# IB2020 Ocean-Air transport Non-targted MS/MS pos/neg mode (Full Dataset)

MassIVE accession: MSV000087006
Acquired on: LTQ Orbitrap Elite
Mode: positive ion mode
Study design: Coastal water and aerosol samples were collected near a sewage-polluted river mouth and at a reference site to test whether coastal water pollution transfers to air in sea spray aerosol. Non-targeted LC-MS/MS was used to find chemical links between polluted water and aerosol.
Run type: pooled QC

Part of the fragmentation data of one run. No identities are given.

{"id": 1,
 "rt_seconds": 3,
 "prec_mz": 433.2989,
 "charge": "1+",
 "mzs": [197.012, 213.006, 214.986, 229.001, 232.996, 247.011, 248.990, 267.090, 281.104, 283.084, 297.099, 299.079, 317.089, 433.298],
 "intensities": [18, 32, 22, 100, 19, 51, 14, 23, 26, 25, 15, 18, 9, 36]}

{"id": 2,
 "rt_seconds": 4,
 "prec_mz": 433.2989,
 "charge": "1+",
 "mzs": [197.012, 213.006, 214.985, 229.001, 232.998, 247.012, 248.991, 267.088, 281.104, 283.085, 297.101, 299.079, 301.095, 433.297],
 "intensities": [15, 25, 20, 100, 20, 50, 19, 24, 23, 23, 13, 16, 12, 28]}

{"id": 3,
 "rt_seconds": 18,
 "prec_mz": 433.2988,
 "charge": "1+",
 "mzs": [197.011, 213.006, 214.985, 229.001, 230.982, 232.996, 247.012, 248.991, 267.090, 281.105, 283.084, 297.101, 299.080, 433.297],
 "intensities": [15, 26, 23, 100, 12, 18, 43, 15, 29, 21, 21, 12, 20, 29]}

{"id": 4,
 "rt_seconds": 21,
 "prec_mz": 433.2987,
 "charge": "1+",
 "mzs": [197.010, 213.007, 214.985, 229.001, 230.979, 232.995, 247.012, 248.989, 267.089, 281.104, 283.085, 297.098, 299.080, 433.297],
 "intensities": [13, 22, 23, 100, 12, 19, 42, 15, 28, 22, 26, 16, 20, 32]}

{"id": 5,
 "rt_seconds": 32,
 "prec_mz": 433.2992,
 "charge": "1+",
 "mzs": [197.012, 213.006, 214.985, 229.001, 230.980, 232.996, 247.012, 248.990, 267.091, 281.106, 283.085, 297.101, 299.080, 433.297],
 "intensities": [14, 19, 24, 100, 13, 21, 44, 11, 28, 20, 19, 16, 25, 26]}

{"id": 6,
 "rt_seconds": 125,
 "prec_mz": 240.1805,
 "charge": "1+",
 "mzs": [136.904, 188.920, 198.903, 199.005, 206.931, 216.891, 216.915, 217.015, 229.922, 234.901, 234.925, 235.026],
 "intensities": [46, 15, 3, 5, 9, 7, 100, 27, 6, 17, 12, 9]}

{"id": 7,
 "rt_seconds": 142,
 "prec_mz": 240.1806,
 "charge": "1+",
 "mzs": [136.904, 188.920, 195.123, 198.905, 199.005, 206.931, 216.892, 216.915, 217.015, 229.922, 234.901, 234.926, 235.026, 240.178],
 "intensities": [51, 13, 4, 4, 4, 10, 10, 100, 30, 6, 19, 14, 11, 8]}

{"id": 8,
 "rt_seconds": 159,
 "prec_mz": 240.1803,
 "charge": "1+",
 "mzs": [136.904, 154.914, 188.920, 198.905, 199.005, 206.931, 216.892, 216.915, 217.015, 229.922, 234.901, 234.926, 235.027, 240.179],
 "intensities": [45, 6, 12, 4, 4, 14, 12, 100, 28, 8, 19, 9, 8, 11]}

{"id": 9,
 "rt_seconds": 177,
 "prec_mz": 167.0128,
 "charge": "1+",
 "mzs": [52.981, 56.014, 59.992, 69.045, 88.022, 90.955, 105.982, 119.951, 120.981, 131.974, 140.976, 142.967, 143.966, 149.096],
 "intensities": [17, 20, 16, 31, 21, 17, 18, 17, 35, 18, 45, 50, 100, 40]}

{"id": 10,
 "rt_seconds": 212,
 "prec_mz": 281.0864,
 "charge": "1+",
 "mzs": [108.044, 124.087, 125.090, 157.015, 158.007, 176.017, 204.044, 205.047, 206.039, 213.113, 281.087],
 "intensities": [5, 40, 3, 3, 29, 6, 4, 7, 69, 5, 100]}

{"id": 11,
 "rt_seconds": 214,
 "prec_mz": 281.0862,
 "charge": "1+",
 "mzs": [108.044, 124.087, 125.090, 157.015, 158.007, 176.017, 204.044, 205.047, 206.039, 213.113, 281.086],
 "intensities": [5, 38, 3, 3, 31, 4, 4, 7, 66, 5, 100]}

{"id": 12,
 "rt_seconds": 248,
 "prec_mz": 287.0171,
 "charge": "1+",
 "mzs": [108.044, 156.011, 157.015, 158.006, 287.017],
 "intensities": [14, 100, 6, 12, 10]}

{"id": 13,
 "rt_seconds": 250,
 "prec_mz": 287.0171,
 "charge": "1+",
 "mzs": [108.044, 156.011, 158.007, 287.017],
 "intensities": [13, 100, 13, 10]}

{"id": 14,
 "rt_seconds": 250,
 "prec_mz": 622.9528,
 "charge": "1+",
 "mzs": [106.052, 108.044, 140.016, 156.010, 184.075, 215.038, 219.042, 267.010, 306.967, 368.010, 374.959, 392.925, 467.947, 485.957],
 "intensities": [100, 17, 96, 33, 39, 10, 9, 20, 9, 11, 38, 28, 21, 27]}

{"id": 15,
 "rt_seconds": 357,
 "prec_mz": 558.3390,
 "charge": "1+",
 "mzs": [81.874, 118.131, 133.085, 152.020, 158.855, 172.919, 182.839, 184.864, 215.127, 227.058, 227.077, 259.155, 303.179, 380.389],
 "intensities": [5, 5, 5, 5, 5, 5, 8, 5, 100, 5, 6, 20, 14, 6]}

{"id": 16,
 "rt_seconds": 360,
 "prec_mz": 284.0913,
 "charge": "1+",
 "mzs": [67.892, 68.102, 70.044, 81.067, 100.863, 100.998, 148.921, 176.188, 182.997, 246.849, 261.041, 262.184, 269.233, 284.091],
 "intensities": [6, 5, 4, 5, 5, 6, 5, 5, 5, 6, 13, 5, 5, 100]}

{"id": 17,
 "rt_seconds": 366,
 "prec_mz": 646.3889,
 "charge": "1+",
 "mzs": [89.059, 133.086, 215.128, 241.143, 259.154, 303.181, 347.207],
 "intensities": [14, 11, 100, 5, 24, 16, 7]}

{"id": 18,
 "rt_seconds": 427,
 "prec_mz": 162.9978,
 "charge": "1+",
 "mzs": [116.966, 139.982],
 "intensities": [16, 100]}

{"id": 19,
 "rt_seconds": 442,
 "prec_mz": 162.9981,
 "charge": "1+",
 "mzs": [116.966, 139.982],
 "intensities": [16, 100]}

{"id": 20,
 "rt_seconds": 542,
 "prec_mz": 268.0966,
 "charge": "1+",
 "mzs": [69.005, 80.025, 108.981, 113.963, 125.873, 131.974, 141.957, 159.969, 175.896, 212.106, 220.884, 244.886, 245.048, 268.096],
 "intensities": [2, 1, 2, 3, 2, 7, 3, 11, 2, 3, 2, 6, 6, 100]}

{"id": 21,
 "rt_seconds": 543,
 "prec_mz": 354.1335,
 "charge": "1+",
 "mzs": [156.994, 175.005, 198.020, 200.984, 218.995, 237.005, 242.011, 331.119, 349.129],
 "intensities": [9, 39, 6, 3, 100, 31, 23, 6, 3]}

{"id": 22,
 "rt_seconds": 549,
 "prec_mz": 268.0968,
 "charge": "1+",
 "mzs": [53.995, 113.963, 119.878, 131.974, 141.958, 144.965, 159.969, 182.985, 196.866, 212.107, 220.884, 244.885, 245.047, 268.096],
 "intensities": [2, 4, 1, 4, 2, 1, 13, 2, 1, 3, 2, 4, 5, 100]}

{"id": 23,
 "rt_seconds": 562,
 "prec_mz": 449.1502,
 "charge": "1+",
 "mzs": [96.886, 118.892, 123.029, 170.879, 233.144, 358.350, 383.096, 403.120, 408.128, 415.198, 421.133, 426.139, 444.149, 449.153],
 "intensities": [5, 4, 4, 4, 5, 4, 8, 20, 8, 5, 100, 38, 39, 7]}

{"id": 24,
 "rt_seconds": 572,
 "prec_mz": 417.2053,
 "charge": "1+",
 "mzs": [185.042, 185.153, 215.052, 245.063, 297.168, 327.177, 357.187, 387.198, 417.209],
 "intensities": [3, 7, 9, 9, 3, 87, 32, 60, 100]}

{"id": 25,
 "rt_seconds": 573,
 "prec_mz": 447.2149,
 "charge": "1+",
 "mzs": [103.038, 185.041, 185.154, 215.052, 245.063, 275.073, 327.177, 357.188, 387.198, 417.209, 447.219],
 "intensities": [2, 3, 5, 9, 12, 6, 50, 19, 47, 54, 100]}

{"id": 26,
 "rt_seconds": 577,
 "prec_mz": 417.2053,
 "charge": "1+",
 "mzs": [155.142, 185.154, 215.053, 245.063, 297.166, 327.177, 357.187, 387.198, 417.209],
 "intensities": [2, 5, 9, 7, 4, 69, 30, 51, 100]}

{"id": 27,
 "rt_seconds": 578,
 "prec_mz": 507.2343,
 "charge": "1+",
 "mzs": [185.154, 215.051, 245.063, 275.073, 305.083, 327.177, 335.096, 357.188, 361.004, 387.198, 417.208, 447.219, 477.229, 507.238],
 "intensities": [4, 10, 16, 16, 13, 24, 8, 12, 3, 21, 38, 56, 57, 100]}

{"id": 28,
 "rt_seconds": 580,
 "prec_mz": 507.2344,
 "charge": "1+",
 "mzs": [113.151, 185.041, 215.053, 245.063, 275.074, 305.084, 327.177, 335.094, 357.188, 387.198, 417.209, 447.219, 477.229, 507.238],
 "intensities": [3, 3, 10, 13, 17, 14, 27, 7, 8, 27, 40, 53, 52, 100]}

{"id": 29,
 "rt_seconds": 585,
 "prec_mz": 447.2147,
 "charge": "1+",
 "mzs": [185.041, 185.154, 215.052, 245.064, 275.074, 297.166, 327.177, 357.188, 387.199, 417.209, 447.220],
 "intensities": [2, 5, 9, 13, 7, 3, 52, 22, 44, 53, 100]}

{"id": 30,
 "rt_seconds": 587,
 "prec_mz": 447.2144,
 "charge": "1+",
 "mzs": [185.043, 185.153, 215.052, 245.062, 275.072, 297.165, 327.177, 357.188, 387.198, 417.209, 447.219],
 "intensities": [3, 3, 10, 12, 6, 2, 51, 19, 41, 50, 100]}
